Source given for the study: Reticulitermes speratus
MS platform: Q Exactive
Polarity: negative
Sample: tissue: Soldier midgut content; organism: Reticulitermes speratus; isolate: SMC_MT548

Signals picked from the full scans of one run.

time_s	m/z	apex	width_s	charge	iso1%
325	295.914	1.3e4	20	-	-
327	660.708	1.9e4	26	-	-
327	252.972	1.6e4	13	-	-
327	435.893	1.4e4	17	-	-
327	374.846	1.3e4	16	-	-
327	267.910	1.3e4	19	-	-
329	450.844	1.8e4	37	-	-
329	296.997	1.8e4	21	-	-
329	368.899	1.8e4	21	-	-
329	420.891	1.2e4	18	-	-
331	295.915	1.9e4	26	-	-
331	289.936	1.6e4	35	-	-
331	424.832	1.5e4	21	-	-
331	387.832	1.4e4	13	-	-
331	307.937	1.4e4	97	-	-
331	405.863	1.4e4	40	-	-
331	389.908	1.4e4	18	-	-
331	325.184	1.3e4	24	-	-
332	485.839	1.8e4	37	-	-
332	274.960	1.8e4	103	-	-
332	431.878	1.6e4	41	-	-
332	340.859	1.5e4	17	-	-
332	379.877	1.5e4	10	-	-
332	300.004	1.4e4	14	-	-
334	296.913	1.8e4	12	-	-
334	342.824	1.5e4	24	-	-
334	260.983	1.4e4	101	-	-
334	384.858	1.3e4	10	-	-
335	521.212	2.0e4	140	-	-
335	265.148	1.3e4	19	-	-
337	449.863	1.5e4	23	-	-
339	396.890	2.3e4	48	-	-
339	368.915	1.5e4	44	-	-
339	393.892	1.3e4	65	-	-
341	280.967	3.3e4	78	-	-
341	489.826	1.9e4	23	-	-
342	259.022	2.3e4	23	-	-
342	466.815	1.4e4	16	-	-
342	272.918	1.4e4	38	-	-
344	333.894	1.9e4	44	-	-
